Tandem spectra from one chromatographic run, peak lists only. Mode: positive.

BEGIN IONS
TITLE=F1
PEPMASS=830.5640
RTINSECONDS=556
341.2661 100
813.5699 82
827.4970 73
365.1387 71
129.0541 48
197.1182 48
709.4091 45
101.0564 44
111.0441 43
495.2983 41
177.0876 38
541.3689 37
687.4314 37
670.4393 34
669.4237 33
342.2709 30
543.2725 30
327.2438 29
337.0963 29
415.2315 28
828.4847 28
201.1070 28
509.3019 27
542.3818 27
814.5761 26
215.1256 24
828.6263 24
563.3524 24
828.7404 24
397.2852 23
826.1554 22
827.1670 22
163.0679 21
173.1537 21
214.1537 21
269.7159 21
END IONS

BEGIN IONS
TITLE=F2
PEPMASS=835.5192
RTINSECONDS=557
709.4103 100
711.4190 41
710.4142 38
832.5976 36
814.5813 33
495.2952 28
831.6011 27
563.3539 26
327.2623 25
341.2668 24
509.3021 23
111.0388 22
365.1340 21
233.1747 20
564.3632 20
688.4296 20
635.4442 19
415.2276 18
510.3190 18
496.2934 18
101.0949 17
342.9032 17
129.0566 16
348.2512 16
833.6169 16
117.0838 16
148.0843 16
256.1924 16
583.2757 16
160.9902 15
259.9197 15
352.2361 15
647.4211 15
832.9527 15
416.2180 15
109.0641 14
END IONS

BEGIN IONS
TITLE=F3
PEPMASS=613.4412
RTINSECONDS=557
341.2669 100
342.2687 40
255.1945 21
177.0881 19
129.0527 12
105.0331 10
215.1237 7
470.3184 7
487.3229 7
112.0462 7
111.0440 6
273.2056 6
359.2782 6
256.1926 6
309.2759 6
473.3083 6
343.2664 5
284.2672 4
295.2180 4
365.1348 4
469.3089 4
283.2639 4
133.0853 4
201.1147 4
261.1391 4
327.2504 4
147.0627 3
195.1374 3
353.8200 3
356.9008 3
357.3328 3
377.2012 3
441.3071 3
474.2647 3
577.5078 3
127.1529 3
END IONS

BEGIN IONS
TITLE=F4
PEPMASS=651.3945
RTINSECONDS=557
337.1020 100
648.4821 26
338.1048 17
649.4619 12
649.5535 9
327.2443 8
311.9268 7
283.0784 6
367.1254 6
347.2835 6
411.3729 6
117.0860 6
226.1500 6
153.0905 5
203.1584 5
290.7192 5
323.2894 5
337.0264 5
338.1960 5
647.4904 5
241.2011 5
267.1199 5
349.2314 5
365.1318 5
649.3753 5
115.1151 5
145.0468 5
173.1511 5
261.1085 5
297.1729 5
307.1870 5
339.1158 5
632.5839 5
98.1068 5
171.1841 5
177.1002 5
END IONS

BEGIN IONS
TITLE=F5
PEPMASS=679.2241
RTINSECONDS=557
365.1338 100
337.1028 60
366.1373 27
338.1050 18
283.2607 8
339.1112 5
173.1511 4
367.1413 4
284.2619 4
677.5940 3
620.4218 3
298.7332 3
75.9821 3
344.2188 3
417.1960 2
183.1140 2
277.2184 2
285.2617 2
333.1584 2
107.0820 2
251.1389 2
361.2308 2
413.2582 2
663.4534 2
117.0903 2
123.1143 2
297.2731 2
340.1293 2
354.1866 2
388.2937 2
141.1097 2
174.1440 2
174.9899 2
199.1319 2
343.2214 2
365.6754 2
END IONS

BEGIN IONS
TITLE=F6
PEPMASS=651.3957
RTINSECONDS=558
337.1027 100
338.1040 23
648.4913 19
649.4874 17
649.4710 17
647.4834 12
339.1052 9
231.2038 7
429.0968 7
215.0217 6
379.2445 6
267.1635 5
322.2178 5
277.1820 5
309.2813 5
335.2138 5
649.8820 5
157.1239 5
163.0806 5
211.1646 5
377.1738 5
395.1996 5
563.8201 5
123.1143 5
243.9352 5
265.0734 5
323.2899 5
251.0443 4
307.1388 4
362.2408 4
378.1822 4
382.0390 4
649.4026 4
365.1453 4
END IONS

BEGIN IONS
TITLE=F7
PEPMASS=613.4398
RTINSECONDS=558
341.2653 100
342.2693 19
129.0527 16
255.1904 14
111.0418 11
343.1711 8
177.0905 7
197.1142 7
359.2770 7
215.1237 6
327.2572 6
469.3177 6
470.3144 6
101.0567 5
487.3170 5
123.0393 5
577.4551 5
337.0982 4
310.2786 4
237.1516 4
283.2677 4
345.2413 4
227.2102 4
298.7400 4
596.3213 4
611.2940 4
180.1292 4
184.8939 3
455.2864 3
119.0822 3
137.0921 3
167.1734 3
323.1428 3
309.2786 3
488.3264 3
552.4208 3
END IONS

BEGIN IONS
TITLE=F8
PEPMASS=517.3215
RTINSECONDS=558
177.0901 100
377.1860 98
251.0454 64
378.1910 28
105.0310 24
178.0892 14
366.1317 12
365.1296 12
515.3757 11
515.3135 11
477.3070 10
152.0590 9
364.1786 9
462.2232 9
101.0589 8
177.0181 8
279.0520 8
377.3437 8
215.0362 8
252.0435 8
501.3352 8
260.9303 8
269.0665 8
107.0820 7
176.0144 7
234.0299 7
337.0963 7
413.2299 7
430.3497 7
115.0341 7
153.0658 7
175.0132 7
513.2621 7
177.1294 6
END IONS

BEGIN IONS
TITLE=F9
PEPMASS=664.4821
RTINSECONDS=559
173.1498 100
655.9892 97
656.4941 70
117.0879 67
365.1327 61
175.1298 39
656.9949 39
657.4941 35
658.4711 32
662.4934 31
233.1744 29
231.1941 27
662.8239 27
662.1553 26
347.2796 23
269.7245 22
337.0937 22
661.5337 22
662.5670 22
366.1388 21
660.5188 20
301.2105 19
429.2776 19
556.8497 19
END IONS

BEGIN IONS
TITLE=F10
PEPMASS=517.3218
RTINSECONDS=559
377.1867 100
177.0899 39
251.0437 36
378.1880 33
105.0324 20
175.0145 16
365.1332 12
515.3622 10
430.3328 9
252.0449 9
242.9282 8
374.9065 7
207.0761 7
379.1943 7
123.0414 7
253.0484 6
153.0708 6
338.0970 6
363.1710 6
377.3124 6
453.1547 6
478.3196 6
179.0952 6
206.9188 6
233.0346 6
315.1707 6
283.2621 5
316.1755 5
380.2028 5
391.1938 5
101.0448 5
221.0749 5
321.1121 5
375.6729 5
399.1655 5
178.0895 5
END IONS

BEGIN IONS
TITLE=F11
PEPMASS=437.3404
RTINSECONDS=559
251.0445 100
419.3732 51
239.1493 46
149.0211 43
435.2755 33
421.3509 32
197.2257 29
224.2016 29
435.3463 29
151.0945 28
159.1012 28
280.2387 28
391.3267 28
349.1827 26
422.3544 25
435.7568 25
141.1156 24
150.0210 23
183.1434 23
434.5085 23
151.0236 22
212.1247 22
226.9458 22
303.1821 22
420.3423 22
195.1171 20
435.3150 20
133.0865 17
END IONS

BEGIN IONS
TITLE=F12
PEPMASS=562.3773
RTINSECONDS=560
377.1846 100
378.1808 51
517.3441 41
251.0409 37
560.4100 12
151.1116 12
379.1864 11
518.3417 11
559.4095 10
425.1191 9
349.1976 8
251.1244 7
365.1317 7
233.0316 7
253.1496 7
255.2385 7
537.3424 7
95.0897 7
137.1339 7
252.0470 7
395.1950 7
159.1087 6
313.1672 6
392.1854 6
394.2118 6
512.4332 6
253.0564 6
337.0914 5
363.1700 5
365.1980 4
END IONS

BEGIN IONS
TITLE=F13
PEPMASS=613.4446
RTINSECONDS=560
341.2652 100
215.1240 23
342.2689 23
177.0872 19
129.0550 15
101.0590 14
178.0909 12
255.1947 12
111.0420 11
395.3634 11
595.4463 11
473.2689 9
187.0982 7
291.2042 7
487.3192 7
530.2822 7
596.4414 7
269.1674 7
315.1688 7
362.2689 7
595.4151 6
611.9179 6
305.2419 6
135.1135 6
172.9887 6
273.1663 6
274.2074 6
285.2702 6
377.1933 6
484.3536 6
105.0345 5
149.0947 5
198.1173 5
244.2083 5
251.1292 5
299.1488 5
END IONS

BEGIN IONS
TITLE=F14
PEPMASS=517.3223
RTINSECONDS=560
377.1854 100
177.0877 50
251.0453 31
378.1897 27
105.0316 19
252.0461 9
321.1770 7
515.3554 7
142.9995 7
363.1752 6
477.3105 6
179.0980 6
215.0332 6
154.0734 6
157.0017 6
234.0328 6
457.0569 6
495.3279 6
387.1660 5
418.2116 5
370.7070 5
431.3193 5
160.9902 5
175.0098 5
411.3404 5
111.0454 5
148.9710 5
153.0645 4
178.0936 4
265.1357 4
379.1901 4
379.2875 4
501.3477 4
515.4110 4
469.3454 4
226.9444 3
END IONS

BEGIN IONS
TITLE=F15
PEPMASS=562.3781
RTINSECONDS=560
377.1863 100
251.0449 56
378.1892 36
517.3394 33
365.1317 12
233.0393 12
395.1955 11
518.3342 11
252.0502 9
331.2231 8
105.0691 7
124.0225 7
337.1020 7
110.0317 7
175.0266 6
424.2016 6
520.3261 6
359.8777 6
368.2879 6
501.3417 6
542.8965 6
111.0790 6
280.2654 6
455.3179 6
560.4133 6
379.1866 6
547.3239 6
559.4166 6
153.0701 5
519.3465 4
END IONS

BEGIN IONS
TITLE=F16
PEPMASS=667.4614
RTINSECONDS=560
664.5082 100
665.0112 99
665.5084 40
173.1525 21
656.4937 18
655.9930 13
658.4678 11
369.2673 8
291.2120 8
664.1556 8
298.7388 8
656.9985 8
231.1892 7
115.1077 6
663.4437 6
323.2963 6
353.0909 6
272.7051 6
330.7385 6
653.5360 6
365.1285 5
429.2832 5
663.5358 5
END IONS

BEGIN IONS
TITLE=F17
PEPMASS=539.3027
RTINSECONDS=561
456.3186 100
455.3059 69
537.1865 55
177.1133 51
275.8099 49
101.0508 45
193.1648 45
228.2025 45
312.7523 45
105.0671 43
133.0852 43
233.0666 43
521.4786 43
522.4916 43
184.9831 41
309.8058 41
537.3365 41
211.1270 39
371.2445 39
391.3867 39
123.1142 37
135.0211 37
253.0453 37
311.1756 37
405.8628 37
495.7085 37
524.4066 37
379.1906 35
400.1794 35
519.3659 33
399.1671 31
END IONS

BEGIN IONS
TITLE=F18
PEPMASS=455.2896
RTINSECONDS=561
175.0107 100
413.1795 32
414.1895 29
141.1130 28
286.1105 25
125.0610 24
203.0026 23
438.3926 23
193.0236 22
315.1630 19
453.1997 19
END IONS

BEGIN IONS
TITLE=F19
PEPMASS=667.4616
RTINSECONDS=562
664.5095 100
665.0087 85
665.5116 62
656.5002 28
655.9946 27
279.0836 23
657.0031 20
175.1313 19
173.1534 17
115.1108 14
658.4893 13
301.7476 12
543.3775 11
366.1381 10
365.1318 10
369.2618 10
115.0801 9
651.4895 9
665.1571 9
665.4422 9
186.1234 8
269.2395 8
414.8199 8
421.4098 8
553.3798 8
617.5184 8
664.9353 8
227.1947 8
498.3418 8
619.2093 8
END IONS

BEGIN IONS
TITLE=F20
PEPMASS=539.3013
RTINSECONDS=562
378.1799 100
399.1633 69
379.1960 56
537.1879 56
141.1105 47
175.0188 47
397.2577 44
227.1288 42
304.9333 42
313.1712 42
333.1802 42
145.1211 39
381.3827 37
455.3040 37
489.4960 37
491.4113 37
494.4164 37
536.6050 37
251.0413 36
281.2951 36
127.1081 34
173.1538 34
278.2722 34
327.2013 34
357.1826 34
537.4768 34
493.4275 32
536.4172 32
211.1314 31
495.3929 29
537.4022 27
337.0997 25
END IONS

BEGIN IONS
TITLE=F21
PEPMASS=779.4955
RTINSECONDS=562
339.3237 100
705.5344 82
777.4584 74
635.4484 60
337.0959 53
261.1054 48
776.7933 46
777.5700 45
380.9244 38
401.2198 38
111.0455 37
105.0325 36
365.1318 32
776.5326 32
129.0521 31
353.2180 31
474.2689 31
496.3418 31
300.2228 29
417.1894 29
419.7867 29
641.5157 29
741.6099 29
775.5410 29
199.1514 28
217.1580 28
484.3365 28
745.6055 28
331.6974 26
534.5260 26
574.7159 26
745.5241 26
157.1238 25
176.1384 25
312.1444 25
493.9042 25
END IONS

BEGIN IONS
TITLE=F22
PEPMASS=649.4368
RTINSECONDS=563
337.1014 100
338.1061 29
593.5157 15
355.2815 12
611.5173 12
335.1790 8
173.1536 7
647.5727 7
594.5130 6
313.2690 6
135.1113 6
612.5387 6
365.1311 5
647.4642 5
147.1156 5
246.1199 5
502.3394 5
147.0530 5
237.1240 5
109.0620 4
201.0892 4
206.1133 4
209.0579 4
234.1758 4
337.2204 4
445.2836 4
647.4302 4
224.8810 4
253.1371 4
314.2885 4
337.2627 4
253.1846 4
269.7159 4
309.2812 4
342.2551 4
451.3665 4
END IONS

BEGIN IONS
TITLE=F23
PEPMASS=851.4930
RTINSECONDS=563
337.1034 100
365.1347 51
143.1042 45
849.5685 40
339.1079 37
848.6710 37
337.0561 36
112.9728 32
366.1264 31
221.1519 29
290.2312 29
809.0328 29
271.1413 28
129.0611 27
310.2890 27
318.2933 27
636.0035 27
848.5662 27
223.0630 26
241.2072 26
254.0997 26
338.0972 26
385.3179 26
475.2739 26
493.2726 26
522.3099 26
535.4595 26
847.6660 26
141.1086 24
222.1109 24
243.1018 24
307.2497 24
423.1704 24
449.9484 24
539.3494 24
728.5385 24
END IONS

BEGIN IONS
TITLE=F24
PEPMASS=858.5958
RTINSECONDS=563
854.6780 100
365.1364 66
855.1763 63
173.1484 60
854.5234 55
855.6939 52
813.5971 51
718.9964 45
458.3033 39
233.1668 36
291.1566 36
298.7331 36
308.7395 36
243.1781 34
269.7224 34
328.7637 34
377.1906 34
331.2377 33
422.8637 33
503.3515 33
814.5543 33
270.7094 31
272.1899 31
375.2186 31
553.3837 31
687.4283 31
97.0991 30
177.0881 30
323.2907 30
337.2094 30
498.1684 30
650.4445 30
813.5518 30
117.0859 28
213.0902 28
255.1942 28
END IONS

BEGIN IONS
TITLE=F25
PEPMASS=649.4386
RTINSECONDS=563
337.1012 100
338.1058 20
593.5117 9
173.1535 8
355.2802 7
594.5072 7
297.0982 6
341.2556 6
356.2852 6
342.2661 6
647.4731 5
159.1263 5
646.5441 5
228.1154 5
298.7295 5
307.1450 5
423.3501 5
151.1409 4
247.1657 4
277.8707 4
413.4842 4
155.1240 4
241.1978 4
270.7125 4
435.2590 4
235.1595 4
269.7222 4
368.2649 4
447.3246 4
115.1108 4
357.2949 4
359.2781 4
365.1300 4
635.5153 4
197.2257 3
305.2489 3
END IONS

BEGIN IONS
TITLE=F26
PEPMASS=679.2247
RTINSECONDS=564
365.1336 100
337.1021 48
366.1378 26
338.1066 13
465.3302 6
676.5161 5
367.1435 4
279.1315 4
283.2624 4
676.6182 3
243.0974 3
298.7432 3
677.6063 3
677.5153 2
137.1292 2
354.9050 2
664.4608 2
270.9186 2
108.0779 2
206.1388 2
675.5168 2
END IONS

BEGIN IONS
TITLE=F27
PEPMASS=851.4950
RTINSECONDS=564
849.5830 100
337.1036 79
283.2611 74
365.1341 52
173.1509 48
231.1915 45
723.4329 44
297.0824 42
298.7295 42
338.1031 40
338.1372 40
251.1954 39
357.7611 39
364.1483 39
427.2946 39
429.0842 39
117.0859 37
175.1344 37
233.1760 37
255.0607 37
371.2277 37
849.9419 37
233.1394 35
272.1898 35
336.3081 35
534.4384 35
548.3485 35
694.4569 35
847.5468 35
135.0742 34
179.1751 34
339.1141 34
805.5074 34
261.0329 32
848.1576 32
210.9016 31
END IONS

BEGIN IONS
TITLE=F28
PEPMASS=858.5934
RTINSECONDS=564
855.6661 100
855.1821 94
365.1339 93
856.6607 81
337.1021 63
541.3827 59
520.4121 49
242.2023 40
173.0568 38
118.0927 37
197.1149 37
270.7125 37
341.2739 37
856.8301 37
105.0691 35
165.0260 35
270.2090 35
718.4994 35
273.1977 34
366.1276 34
664.4681 34
845.6215 34
202.1110 32
856.1732 32
117.0871 31
267.0449 31
277.2149 31
345.9766 31
495.8677 31
753.4418 31
854.6771 31
261.1164 29
329.1566 29
423.3542 29
632.4583 29
712.5281 29
END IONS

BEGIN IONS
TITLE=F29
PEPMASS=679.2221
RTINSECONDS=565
365.1328 100
337.1024 57
366.1375 31
338.1049 12
339.1085 5
367.1399 4
283.2609 3
END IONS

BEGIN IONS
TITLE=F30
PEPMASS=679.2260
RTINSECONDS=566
365.1334 100
337.1027 59
366.1362 24
338.1054 18
367.1400 4
439.2004 2
339.1046 2
END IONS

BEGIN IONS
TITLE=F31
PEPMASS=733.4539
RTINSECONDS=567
730.5222 100
337.0954 52
233.1719 43
298.0874 39
197.1169 35
173.1536 33
279.0832 31
117.0902 30
243.0634 29
502.3795 29
652.4844 29
211.0577 28
236.0947 28
217.0823 27
428.2323 27
435.2426 27
595.5051 27
121.0603 26
155.0671 26
175.1284 26
190.0990 26
545.3918 26
698.6025 26
162.0960 25
253.0692 25
269.7060 25
270.2123 25
417.1797 25
731.0681 25
131.0850 24
133.1013 24
223.8774 24
320.1440 24
543.3676 24
187.0734 23
189.0970 23
END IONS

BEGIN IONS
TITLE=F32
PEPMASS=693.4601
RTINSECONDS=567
233.1699 100
298.7319 77
455.3923 74
357.2980 70
173.1513 68
691.4604 65
372.3127 63
403.2196 63
454.3964 56
305.8642 53
365.1356 53
521.1991 53
691.5816 53
241.2041 51
111.0427 47
115.1066 46
231.1872 46
250.1537 46
237.0903 44
679.4915 44
685.0065 44
687.4831 44
232.1267 42
269.7191 42
174.1571 40
453.3925 40
101.0928 39
115.0724 39
281.1349 39
549.4760 39
620.0798 39
634.5252 39
635.5157 39
687.9852 39
270.2220 37
301.2158 37
END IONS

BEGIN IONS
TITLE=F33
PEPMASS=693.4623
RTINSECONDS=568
365.1375 100
231.1913 86
173.1515 68
243.1758 64
679.4633 63
174.1577 62
453.3874 55
381.1159 47
233.1703 45
290.2328 45
405.3128 44
691.4742 44
280.2653 42
115.1086 40
112.0449 38
201.1088 37
214.1552 37
272.1864 37
298.7357 37
415.3337 37
117.0901 36
378.7736 36
129.0551 34
327.7574 34
437.7927 34
655.5110 34
223.1460 33
253.1812 33
270.2154 33
157.1262 31
177.1026 31
202.1025 31
203.1581 31
250.2029 31
256.2434 31
269.7123 31
END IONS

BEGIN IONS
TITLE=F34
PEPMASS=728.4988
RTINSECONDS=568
353.1568 100
409.2195 65
539.3563 50
189.0877 46
187.0741 34
207.0984 32
279.0839 29
540.3605 24
595.4182 22
466.2804 22
354.1652 21
233.0756 21
427.2259 21
651.4850 20
205.0857 19
215.0637 18
261.0750 17
667.5200 16
235.0936 16
465.2756 16
195.1004 15
666.5291 15
297.0974 14
143.0827 14
135.0788 13
162.0994 13
667.5482 13
191.0703 12
365.1359 12
206.0914 11
190.0878 11
369.2227 11
522.3420 11
541.3723 11
161.0942 10
197.0581 10
END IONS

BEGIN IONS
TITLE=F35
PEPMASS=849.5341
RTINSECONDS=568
141.1115 100
115.1124 95
509.3036 80
129.0536 77
723.4274 75
847.5476 54
845.6131 52
175.1317 49
583.2614 49
847.6178 46
165.0924 44
496.3148 44
846.6172 44
215.1643 43
290.7257 43
305.1689 43
367.3573 43
226.0511 41
299.2313 41
480.5848 41
269.7189 39
365.1372 38
478.2037 38
577.3647 38
767.4948 38
106.0700 36
373.8716 36
828.3276 36
152.1054 34
280.0855 34
355.2908 34
373.2606 34
647.4103 34
707.4897 34
150.1307 33
165.1614 33
END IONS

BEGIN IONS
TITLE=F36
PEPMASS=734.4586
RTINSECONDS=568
189.0876 100
233.0781 87
279.0850 84
205.0825 78
731.5328 75
215.0671 72
187.0724 70
255.2297 66
145.0634 64
449.2113 64
732.5468 62
251.0919 55
387.9955 53
337.0979 47
207.0999 45
302.7046 45
347.2497 45
109.0972 44
195.1021 44
277.2247 44
243.1748 42
206.0902 39
250.1754 39
261.0778 39
464.3709 39
466.2794 39
675.5218 39
117.0858 38
147.1155 38
191.0649 38
265.1735 36
498.3366 36
506.2859 36
563.3356 36
679.5065 36
730.5481 36
END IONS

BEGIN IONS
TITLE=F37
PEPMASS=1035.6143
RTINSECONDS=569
709.4178 100
1032.7109 100
695.3859 95
764.4570 95
201.1073 90
1031.6948 88
710.4233 83
563.3475 78
509.3167 76
1013.6783 76
763.4552 73
1032.7987 73
183.1004 63
563.4608 59
564.3743 59
909.5244 59
127.1505 56
199.0475 56
255.1845 54
295.1869 54
684.7198 54
197.1168 51
329.1457 51
335.8888 51
397.2254 51
511.3491 51
720.4039 51
268.8152 49
339.2494 49
418.2358 49
716.2955 49
910.5248 49
746.4846 46
911.5132 46
1031.2927 46
1033.6885 46
END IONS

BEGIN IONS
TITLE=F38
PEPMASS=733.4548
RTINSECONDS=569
730.5201 100
731.5225 76
233.0786 56
337.0955 55
353.1565 54
189.0903 50
279.0835 46
187.0742 41
541.3717 39
161.0925 35
410.2181 33
175.1317 33
365.1308 33
205.0841 31
467.3018 30
243.1730 29
257.1022 28
335.1641 25
654.4889 25
195.1455 22
262.0789 22
167.0781 21
234.0882 21
261.0714 21
731.9011 21
207.0847 21
369.2279 21
462.7058 21
540.3619 21
705.3972 21
190.0851 20
327.7556 20
441.3149 20
188.0822 19
195.0927 19
279.7064 19
END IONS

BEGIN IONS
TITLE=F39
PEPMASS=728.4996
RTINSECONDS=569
353.1546 100
539.3542 94
409.2178 46
297.0960 45
279.0832 37
666.5353 37
205.0822 33
595.4212 32
540.3607 32
651.4801 31
189.0871 31
728.4991 29
207.0979 27
354.1635 26
410.2226 23
235.0948 23
187.0774 22
143.0850 21
243.0617 21
337.1044 19
233.0797 18
652.4844 18
221.0789 18
251.0880 16
261.1441 16
209.0786 15
252.0941 15
466.2802 15
667.5245 15
218.0915 14
159.0783 14
216.1365 14
427.2330 13
336.1411 13
365.1340 13
145.0969 13
END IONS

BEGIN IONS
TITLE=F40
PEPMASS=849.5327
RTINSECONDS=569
847.5436 100
341.2697 93
509.3086 75
510.3095 75
337.0981 56
724.4413 55
723.4282 53
577.3749 52
141.1133 48
215.1206 48
845.6142 48
846.6227 48
670.4467 47
578.3667 45
342.2575 44
443.7658 41
278.2021 39
365.1270 37
595.3707 37
709.4248 37
564.3562 36
175.0686 35
234.0813 35
847.6421 35
280.1188 33
323.2997 33
184.8857 31
357.1257 31
426.2799 31
508.4399 31
525.3036 31
597.4274 31
642.9512 31
828.5919 31
189.1023 29
261.2320 29
END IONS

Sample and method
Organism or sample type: Homo sapiens
Acquired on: maXis
Sample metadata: material: skin swab
Project: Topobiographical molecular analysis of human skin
